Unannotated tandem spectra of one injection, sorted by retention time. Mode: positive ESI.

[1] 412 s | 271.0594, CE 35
MAJOR (above 50% of base peak): 202.9950. MODERATE (15-50%): 253.0231, 152.9547. MINOR (below 15%): 243.0992, 242.1522, 235.0604, 230.1073, 229.2765, 228.1962, 226.9347, 225.0114, 223.2163, 215.2316, 211.9967, 211.0927, 197.0143, 146.9424, 119.0268.

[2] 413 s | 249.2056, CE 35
MAJOR (above 50% of base peak): 172.9921. MODERATE (15-50%): 231.0975, 114.8570. MINOR (below 15%): 221.0340, 207.9177, 204.9954, 203.0501, 192.8962, 191.1640, 189.1076, 174.9835, 153.1007, 116.9776, 100.9016.

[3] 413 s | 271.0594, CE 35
MAJOR (above 50% of base peak): 203.0740. MODERATE (15-50%): 253.0355, 153.0352. MINOR (below 15%): 252.1014, 243.1054, 230.0146, 229.1503, 227.1120, 224.9946, 211.2216, 201.1981, 193.0468, 185.0461, 183.1349, 147.0742, 144.9899, 120.9702, 118.9993.

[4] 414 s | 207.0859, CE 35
MAJOR (above 50% of base peak): 189.0230, 151.0034. MODERATE (15-50%): 145.0243, 133.0174, 128.8790, 88.9555. MINOR (below 15%): 179.0796, 177.1084, 176.0808, 166.0028, 164.9895, 163.1172, 161.0038, 149.0905, 146.9812, 122.9857, 110.9642, 82.8911.

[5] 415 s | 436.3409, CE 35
MAJOR (above 50% of base peak): 391.0129. MINOR (below 15%): 259.9346, 149.1422.

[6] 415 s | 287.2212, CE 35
MAJOR (above 50% of base peak): 202.9782. MODERATE (15-50%): 269.1800, 245.8984, 243.1301. MINOR (below 15%): 272.1127, 259.1558, 251.2631, 245.2249, 241.1321, 227.7424, 226.9890, 223.0828, 200.7621, 199.0981, 189.0314, 163.0850, 149.0193, 124.9240.

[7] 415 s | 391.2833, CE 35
MAJOR (above 50% of base peak): 150.0191, 149.0105. MODERATE (15-50%): 280.0873, 279.0041, 166.9399. MINOR (below 15%): 374.4629, 368.3346, 351.0590, 350.0597, 347.2066, 344.0677, 333.1155, 309.2522, 293.3476, 278.0343, 255.1317, 245.2447, 168.0176.

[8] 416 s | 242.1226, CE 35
MAJOR (above 50% of base peak): 200.9278. MODERATE (15-50%): 196.1437, 182.9824. MINOR (below 15%): 225.2752, 214.1824, 198.2044, 197.1025, 187.0592, 185.9317, 181.9931, 181.0941, 168.1667, 158.1276, 157.0004, 147.0179, 124.1001, 122.0555, 119.0338.

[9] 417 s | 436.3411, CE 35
MAJOR (above 50% of base peak): 390.9581. MINOR (below 15%): 418.0732, 149.0863.

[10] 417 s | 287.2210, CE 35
MAJOR (above 50% of base peak): 269.1953, 202.9714. MODERATE (15-50%): 225.0112. MINOR (below 15%): 272.1139, 259.0736, 245.9395, 243.1126, 241.1150, 231.2031, 222.8871, 213.0225, 200.9442, 189.0738, 176.0143, 175.1244, 156.9350, 149.0621, 124.8927.

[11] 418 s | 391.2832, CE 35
MAJOR (above 50% of base peak): 149.9956, 148.9838. MODERATE (15-50%): 279.9247, 167.0442. MINOR (below 15%): 373.9043, 372.3970, 359.2745, 350.1866, 318.2859, 309.0909, 296.0932, 295.2048, 278.8671, 269.1428, 260.7577, 233.9745, 168.0899, 121.1469.

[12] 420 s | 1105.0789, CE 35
MAJOR (above 50% of base peak): 1071.3214, 1069.5505.

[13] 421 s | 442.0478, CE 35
MAJOR (above 50% of base peak): 420.9299, 334.7559, 269.1354, 151.1088. MODERATE (15-50%): 439.8130, 406.4715, 405.1717, 401.4725, 382.4474, 367.9702, 310.8394, 301.3143, 295.1413, 289.3559, 287.2198, 265.0113, 187.0417, 133.0266.

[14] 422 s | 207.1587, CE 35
MAJOR (above 50% of base peak): 189.0443, 151.1008, 133.0521. MODERATE (15-50%): 145.0424, 128.9049, 88.9060. MINOR (below 15%): 179.0421, 177.0939, 176.1316, 165.9209, 161.0647, 147.0051, 136.9768, 123.0453, 110.8878, 106.9096, 82.9911, 68.9758.

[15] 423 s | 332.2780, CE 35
MAJOR (above 50% of base peak): 314.0342. MODERATE (15-50%): 313.2732, 312.3727, 303.9203, 290.9715. MINOR (below 15%): 315.0585, 296.1395, 288.0515, 287.0682, 286.2543, 284.1384, 268.9719, 253.8416, 243.2635, 212.9345, 203.9528, 173.1097, 123.1236.

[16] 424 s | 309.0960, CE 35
MAJOR (above 50% of base peak): 291.0729, 126.8650. MODERATE (15-50%): 273.0284, 263.0271, 227.0571, 175.0609, 164.9995, 147.0073. MINOR (below 15%): 294.3049, 281.2016, 268.0153, 251.1335, 245.1406, 243.1328, 231.0491, 221.1478, 196.7686, 191.0324.

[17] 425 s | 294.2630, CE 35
MAJOR (above 50% of base peak): 249.1448. MINOR (below 15%): 276.0881, 253.8402, 252.8013, 235.1540, 172.9885.

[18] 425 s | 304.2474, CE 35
MAJOR (above 50% of base peak): 286.8386, 286.0529, 262.8956. MODERATE (15-50%): 280.7376, 264.0422. MINOR (below 15%): 276.7482, 268.1363, 259.0678, 258.3144, 257.1651, 248.0135, 245.1177, 244.1638, 241.1024, 223.1989, 199.2205, 170.0867, 165.1138.

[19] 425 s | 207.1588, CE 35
MAJOR (above 50% of base peak): 189.0035, 150.9696, 133.0611. MODERATE (15-50%): 145.0450, 88.9889. MINOR (below 15%): 191.2366, 178.8861, 176.0313, 164.9932, 161.0542, 149.0882, 146.9931, 128.9898, 123.0581, 110.9277, 100.9023, 83.0192, 68.9893.

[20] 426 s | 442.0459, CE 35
MAJOR (above 50% of base peak): 386.0343, 368.9022, 344.1188, 305.1650, 250.9919. MODERATE (15-50%): 400.4123, 398.8250, 396.8807, 395.2811, 385.0444, 315.3212, 292.2300.

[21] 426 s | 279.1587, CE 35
MAJOR (above 50% of base peak): 204.8130. MODERATE (15-50%): 261.0856, 148.9966. MINOR (below 15%): 261.9063, 251.0697, 238.0450, 234.2672, 232.9734, 219.1734, 199.2234, 197.1742, 195.1632, 191.0438, 177.2278, 166.9227, 146.9106, 137.0799, 122.9992.

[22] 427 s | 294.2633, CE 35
MAJOR (above 50% of base peak): 248.9921. MINOR (below 15%): 277.0486, 276.0003, 267.0721, 252.9389, 173.0725.

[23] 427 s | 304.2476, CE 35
MAJOR (above 50% of base peak): 286.8781, 262.9391. MODERATE (15-50%): 286.0225, 280.7444, 263.9760, 258.9108. MINOR (below 15%): 294.9777, 277.0250, 275.9476, 260.3174, 258.2178, 257.1322, 248.2328, 241.0914, 218.7982, 203.1585, 186.8515, 165.0199.

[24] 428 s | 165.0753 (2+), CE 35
MAJOR (above 50% of base peak): 146.9931. MODERATE (15-50%): 128.9957, 68.9754. MINOR (below 15%): 137.1226, 123.9770, 123.0346, 118.9645, 110.9613, 103.0655, 99.0143, 86.9068, 82.9698, 80.9243, 56.9788.

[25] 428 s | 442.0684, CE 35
MAJOR (above 50% of base peak): 424.2756, 401.2266, 379.4044. MODERATE (15-50%): 425.2229, 411.2194, 381.0011, 337.3956.

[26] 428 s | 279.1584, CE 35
MAJOR (above 50% of base peak): 204.7913. MODERATE (15-50%): 261.0630, 149.0770. MINOR (below 15%): 269.8617, 243.0967, 237.9718, 237.1320, 234.1225, 233.0889, 223.2209, 221.2781, 219.1186, 201.0941, 173.0325, 166.9935, 160.9707, 120.8958, 95.0201.

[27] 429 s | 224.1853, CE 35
MAJOR (above 50% of base peak): 207.0807, 182.9789. MINOR (below 15%): 210.0432, 208.0403, 206.2148, 204.1904, 200.8928, 200.1684, 196.0674, 180.0883, 177.9672, 164.9905, 163.9949, 146.0960.

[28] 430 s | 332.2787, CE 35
MAJOR (above 50% of base peak): 314.2629, 287.8656, 286.2393, 269.0631, 255.3039. MODERATE (15-50%): 308.9707, 303.9017, 288.9429, 272.9067, 265.7958, 254.2443, 244.2413, 227.0375, 218.9332, 195.7892, 155.0970. MINOR (below 15%): 310.8144, 296.0064.

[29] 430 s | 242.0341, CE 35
MAJOR (above 50% of base peak): 223.9452, 200.9214. MODERATE (15-50%): 225.0536. MINOR (below 15%): 214.1997, 198.0120, 196.1420, 195.0752, 183.0488, 181.9531, 173.9884, 171.0875, 167.9779, 153.8258, 153.1456, 149.1646, 134.9855, 110.9353, 80.8887.

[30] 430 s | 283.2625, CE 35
MAJOR (above 50% of base peak): 265.1337. MODERATE (15-50%): 247.2899, 237.0990. MINOR (below 15%): 255.0528, 241.8964, 241.1224, 239.1708, 191.0657, 177.0154, 169.2001, 155.0446, 148.8581, 135.0304, 133.1066, 120.9213, 110.9551, 109.0820, 94.9943.

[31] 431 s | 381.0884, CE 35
MAJOR (above 50% of base peak): 363.0817, 339.8493, 335.0224. MODERATE (15-50%): 367.9525, 363.7141, 323.1039, 321.9985, 280.8682, 267.1593. MINOR (below 15%): 365.8381, 336.0412, 305.3802, 190.9202, 119.1207.

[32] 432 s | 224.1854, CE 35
MAJOR (above 50% of base peak): 207.0413, 182.8077. MINOR (below 15%): 208.0398, 206.1444, 203.9344, 200.8308, 196.0164, 194.1028, 178.0355, 166.0459, 164.9731, 164.1303, 163.0694.

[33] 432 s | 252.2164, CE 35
MAJOR (above 50% of base peak): 207.0925. MODERATE (15-50%): 234.0231, 210.9505. MINOR (below 15%): 235.0894, 228.9371, 225.0892, 224.0435, 208.9745, 191.9886, 189.2229, 187.9782, 175.8719, 172.0609, 160.9655, 151.0423, 136.0836, 129.0047, 90.1025.

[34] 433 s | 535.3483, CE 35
MAJOR (above 50% of base peak): 519.3660, 281.1886. MINOR (below 15%): 518.6966, 516.9685, 505.8212, 499.5881, 477.1291, 475.8814, 436.9291, 416.8492, 298.7289, 284.2054, 283.3521, 282.0166, 267.0733, 265.1113, 203.2432.

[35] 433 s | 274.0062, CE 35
MAJOR (above 50% of base peak): 256.3224, 255.3135, 232.9040. MODERATE (15-50%): 257.1296, 230.9995, 228.0533, 217.0559, 214.8935, 214.0645, 177.1341. MINOR (below 15%): 243.0917, 226.0218, 202.8730, 202.0815, 195.9674, 181.0388, 173.1294, 159.0323.

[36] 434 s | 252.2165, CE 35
MAJOR (above 50% of base peak): 207.0693. MODERATE (15-50%): 234.0486, 210.9668. MINOR (below 15%): 238.0990, 235.0850, 225.1048, 224.0814, 222.0589, 216.1839, 197.1964, 193.1967, 175.7981, 174.7950, 150.9578, 123.0831, 121.9838, 117.0217.

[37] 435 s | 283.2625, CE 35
MAJOR (above 50% of base peak): 265.1395. MODERATE (15-50%): 247.2138, 237.0369, 213.2309, 121.0389. MINOR (below 15%): 255.1645, 241.9905, 241.0659, 195.0847, 177.1249, 162.9634, 149.1244, 135.0441, 132.9081, 123.1342, 108.9916, 97.0834, 94.9710.

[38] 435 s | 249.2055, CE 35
MAJOR (above 50% of base peak): 232.1188, 208.8842, 174.0223. MODERATE (15-50%): 203.9605, 179.9823, 173.0956, 115.0391. MINOR (below 15%): 226.9064, 221.7783, 207.1438, 190.1817, 178.9576, 176.1190, 136.0448, 129.0757, 118.0484, 117.1263, 115.8931.

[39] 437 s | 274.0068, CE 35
MAJOR (above 50% of base peak): 256.0312, 246.1451, 232.8806. MODERATE (15-50%): 256.8875, 232.0871, 229.9820, 229.1357, 228.1932, 218.2176, 204.1849, 175.8807, 170.9847, 95.8720. MINOR (below 15%): 239.1033, 200.0674, 189.1998, 177.0568, 168.1500.

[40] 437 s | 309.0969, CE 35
MAJOR (above 50% of base peak): 126.9367. MODERATE (15-50%): 290.9681, 281.0891, 263.1556, 255.1586, 244.9381, 231.0240, 227.1624, 175.1017, 164.9242, 147.0568. MINOR (below 15%): 273.1135, 267.9722, 243.0534, 233.0292, 217.0018, 181.1480, 109.0034.

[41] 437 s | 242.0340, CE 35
MAJOR (above 50% of base peak): 224.2414, 200.9760. MODERATE (15-50%): 224.9798, 223.2215, 196.0948, 185.1333. MINOR (below 15%): 219.0543, 213.9710, 206.1703, 205.1147, 182.0469, 172.9615, 170.9990, 166.1789, 159.1664, 141.1517, 123.0724, 120.1066.

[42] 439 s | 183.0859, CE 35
MAJOR (above 50% of base peak): 141.8707. MODERATE (15-50%): 165.0069, 147.0510. MINOR (below 15%): 159.8326, 129.0380, 123.0684, 104.9442, 69.0091.

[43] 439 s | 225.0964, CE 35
MAJOR (above 50% of base peak): 207.0524. MODERATE (15-50%): 208.1054, 183.9753, 179.0087, 104.9413. MINOR (below 15%): 209.0883, 197.1546, 189.1515, 182.9803, 181.1553, 169.0306, 165.0567, 162.9580, 153.9306, 153.0976, 146.9789, 122.9254, 109.0782.

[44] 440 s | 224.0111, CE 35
MAJOR (above 50% of base peak): 182.9057. MODERATE (15-50%): 207.0735. MINOR (below 15%): 208.0599, 206.0114, 205.1347, 200.7861, 196.0750, 195.0691, 194.2041, 177.8385, 177.0439, 168.0785, 163.9260, 153.0419, 152.0918, 135.9064.

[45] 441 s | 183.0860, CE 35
MAJOR (above 50% of base peak): 141.8944. MODERATE (15-50%): 164.9355, 146.9497. MINOR (below 15%): 155.0104, 129.0092, 122.9400, 111.0455, 105.0024, 99.0250, 68.9539.

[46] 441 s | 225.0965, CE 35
MAJOR (above 50% of base peak): 207.0367, 183.8450. MODERATE (15-50%): 208.9904, 197.1151, 104.9107. MINOR (below 15%): 208.0127, 188.8829, 181.1688, 178.9740, 166.9823, 165.0956, 162.9304, 147.0736, 145.0749, 137.1196, 125.0163, 123.0634, 107.0838.

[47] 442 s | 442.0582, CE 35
MAJOR (above 50% of base peak): 423.5020, 405.4001, 381.7727, 286.8744. MODERATE (15-50%): 425.3206, 400.8296, 400.1417, 396.9848, 396.0265, 385.9627, 379.2956, 365.3641, 343.9006, 320.0067, 315.3819, 267.2035, 194.2260.

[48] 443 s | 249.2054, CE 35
MAJOR (above 50% of base peak): 173.0032. MODERATE (15-50%): 114.9620. MINOR (below 15%): 230.9816, 221.2263, 206.9255, 203.0587, 193.0501, 190.7795, 189.0705, 174.9064, 159.0803, 132.9041, 116.9919, 113.1049, 100.9675.

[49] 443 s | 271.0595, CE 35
MAJOR (above 50% of base peak): 203.0425. MODERATE (15-50%): 253.1436, 153.0015. MINOR (below 15%): 252.2447, 243.1121, 242.2665, 235.1413, 230.0202, 229.1020, 224.9771, 211.8935, 211.0711, 197.1463, 163.0509, 160.9022, 146.9321, 145.0854, 121.0443.

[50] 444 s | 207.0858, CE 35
MAJOR (above 50% of base peak): 189.0722, 151.0682. MODERATE (15-50%): 144.9780, 132.9443, 88.9193. MINOR (below 15%): 179.1019, 177.0292, 176.1447, 165.9526, 164.9545, 160.8834, 149.0893, 147.0330, 128.9589, 123.0500, 111.0274, 83.0626, 69.0691.

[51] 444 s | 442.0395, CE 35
MAJOR (above 50% of base peak): 398.0744, 396.0670. MODERATE (15-50%): 423.3828, 400.8992, 398.7483, 344.1411, 188.9313, 145.0990.

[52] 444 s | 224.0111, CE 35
MAJOR (above 50% of base peak): 182.8909. MODERATE (15-50%): 207.0283. MINOR (below 15%): 208.0172, 206.2594, 205.0578, 200.8502, 196.0933, 195.1028, 194.0060, 180.0876, 179.0440, 177.9111, 165.0191, 163.9830, 153.1787, 126.0858.

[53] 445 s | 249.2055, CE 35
MAJOR (above 50% of base peak): 172.9180. MODERATE (15-50%): 230.9488, 114.8960. MINOR (below 15%): 220.9507, 203.0221, 193.1599, 189.0229, 175.0885, 158.9437, 122.9790, 116.9615, 100.8575.

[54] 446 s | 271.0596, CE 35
MAJOR (above 50% of base peak): 203.0146. MODERATE (15-50%): 253.0423, 152.9642. MINOR (below 15%): 243.2077, 241.1134, 235.0817, 230.0529, 229.1131, 227.1220, 225.1785, 213.1113, 201.1036, 193.0371, 158.0189, 147.0509, 145.0014, 120.9911, 118.8707.

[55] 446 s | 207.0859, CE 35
MAJOR (above 50% of base peak): 188.9811, 151.0140. MODERATE (15-50%): 144.9390, 132.9718, 89.0286. MINOR (below 15%): 192.0938, 179.1127, 177.0980, 176.1112, 175.1254, 164.9363, 161.0279, 149.1494, 146.9261, 128.9682, 110.9804, 100.9753, 68.9195.

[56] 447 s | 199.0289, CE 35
MAJOR (above 50% of base peak): 181.1340, 157.9318, 120.9623, 106.9783, 97.0513, 95.0042, 81.0617, 69.0440. MODERATE (15-50%): 163.0273, 135.1671, 128.0184, 114.0854, 111.0690, 109.0273, 99.9226, 92.9727, 78.9542, 71.9811.

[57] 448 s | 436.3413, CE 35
MAJOR (above 50% of base peak): 391.1148. MODERATE (15-50%): 390.4055. MINOR (below 15%): 278.8048, 260.1469, 148.9913.

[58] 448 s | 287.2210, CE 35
MAJOR (above 50% of base peak): 268.8835, 203.0940. MODERATE (15-50%): 243.1699, 241.0699, 174.9049. MINOR (below 15%): 270.0511, 258.8156, 245.9619, 245.2993, 242.0490, 229.1558, 227.1421, 224.9691, 217.2027, 202.0607, 199.1789, 189.0957, 187.1515.

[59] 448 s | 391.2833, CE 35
MAJOR (above 50% of base peak): 148.9289. MODERATE (15-50%): 279.9471, 167.1483, 150.0895. MINOR (below 15%): 374.8061, 373.8310, 361.1607, 356.4195, 351.9590, 347.0203, 332.9004, 279.0296, 261.7259, 260.8746, 168.0472.

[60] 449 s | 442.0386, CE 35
MAJOR (above 50% of base peak): 423.3197, 396.0133, 315.2109. MODERATE (15-50%): 413.2574, 401.3364, 379.2675, 371.0992, 367.8344, 325.0629, 324.1187, 230.9410, 204.1574. MINOR (below 15%): 394.1095, 383.1894, 285.2629, 162.9741.

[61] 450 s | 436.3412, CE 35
MAJOR (above 50% of base peak): 390.9522. MINOR (below 15%): 417.5123, 395.2065, 279.0704, 149.1624.

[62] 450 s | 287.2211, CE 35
MAJOR (above 50% of base peak): 203.0291. MODERATE (15-50%): 269.3183, 245.9944, 241.0764, 225.0960, 222.9920, 199.0495, 174.9415. MINOR (below 15%): 270.2207, 259.1434, 251.1786, 247.0114, 245.1525, 212.9959, 202.0674, 200.9147, 189.0570, 177.2183.

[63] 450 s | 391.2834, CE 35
MAJOR (above 50% of base peak): 148.9991. MODERATE (15-50%): 279.9344, 278.9557, 168.0025, 166.9550, 150.0312. MINOR (below 15%): 374.8774, 374.0352, 356.1003, 351.0221, 333.8773, 312.7559, 276.0734, 261.9410, 261.3128, 260.7062, 260.1035, 255.1372.

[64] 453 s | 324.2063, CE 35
MAJOR (above 50% of base peak): 269.2516. MODERATE (15-50%): 268.1278. MINOR (below 15%): 307.1723, 297.0680, 289.1294, 283.8886, 282.9299, 279.8802, 279.0458, 213.1895, 212.1385.

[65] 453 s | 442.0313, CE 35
MAJOR (above 50% of base peak): 423.4396, 410.0584, 403.7886, 396.2585. MODERATE (15-50%): 424.1979, 405.7455, 401.3969, 397.0446, 383.1816, 381.3918, 379.2439, 367.9592, 349.8530, 315.3317, 297.0563, 291.1696, 282.8240, 189.2118.

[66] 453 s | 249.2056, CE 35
MAJOR (above 50% of base peak): 231.9125, 208.8938, 174.0804. MODERATE (15-50%): 207.0714, 203.9754, 180.0609, 173.2262, 136.0042, 115.9865. MINOR (below 15%): 232.9125, 226.7582, 194.0285, 189.9325, 177.9997, 123.0878, 117.9076, 117.0482, 79.8891.

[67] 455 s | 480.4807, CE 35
MAJOR (above 50% of base peak): 463.3162, 462.2332, 421.2137. MODERATE (15-50%): 451.8107, 439.0675, 422.7884, 408.9992, 406.8077, 382.0702, 379.3011, 341.4007. MINOR (below 15%): 449.4782, 433.9523.

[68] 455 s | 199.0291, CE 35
MAJOR (above 50% of base peak): 181.1662, 121.0159, 106.9864, 96.9757, 82.9000, 69.0123. MODERATE (15-50%): 163.1799, 135.0718, 128.0228, 125.0717, 114.0328, 100.0533, 92.9552, 86.0289, 81.0298, 78.9391, 71.9656, 66.9363.

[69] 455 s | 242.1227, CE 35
MAJOR (above 50% of base peak): 200.8927. MODERATE (15-50%): 225.0018, 224.0339, 108.9619. MINOR (below 15%): 232.2779, 227.1920, 219.0416, 214.1667, 205.8053, 197.1694, 196.0758, 183.0697, 178.1451, 172.1045, 150.0373, 147.9302, 146.8752, 134.9173.

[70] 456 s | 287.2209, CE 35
MAJOR (above 50% of base peak): 271.0930, 270.2186, 246.9571, 224.9787. MODERATE (15-50%): 252.2706, 245.0406, 229.0381, 227.0279, 204.0226, 202.9611, 175.9242. MINOR (below 15%): 261.2742, 260.0147, 230.0930, 227.8185, 197.2144, 134.9175, 114.0545.

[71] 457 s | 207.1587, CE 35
MAJOR (above 50% of base peak): 189.0633, 151.0682, 132.9428. MODERATE (15-50%): 144.9698, 88.9548. MINOR (below 15%): 191.9580, 178.9347, 177.1572, 176.1198, 171.0841, 165.0182, 161.0853, 146.9811, 128.9615, 111.0281, 100.9518, 82.9779, 69.0032.

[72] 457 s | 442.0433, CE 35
MAJOR (above 50% of base peak): 424.4003, 423.7880, 406.8851, 379.0760, 376.0149, 315.1205, 297.0770, 253.8357, 244.8607, 217.1261. MODERATE (15-50%): 400.8410, 394.7044, 383.2467, 367.9106, 314.2903, 311.8646, 274.2613, 240.2297.

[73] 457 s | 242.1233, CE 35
MAJOR (above 50% of base peak): 200.9390. MODERATE (15-50%): 225.2015, 224.0918, 213.9291, 200.1522, 196.0798. MINOR (below 15%): 232.7618, 230.0204, 221.9337, 218.8677, 215.0271, 206.0235, 197.0440, 185.0788, 182.9748, 182.0270, 162.9278, 152.9917.

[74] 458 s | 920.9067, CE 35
MAJOR (above 50% of base peak): 789.7931, 765.4918.

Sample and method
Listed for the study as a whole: Petroselinum crispum, blank sample
Acquired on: LTQ-FT (Thermo Fisher Scientific)
Run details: organism: Petroselinum crispum; tissue: shoot; treatment: greenhouse grown, 15N labeled; cultivar: Paramount
Project: LC-MS analysis of parsley
Repository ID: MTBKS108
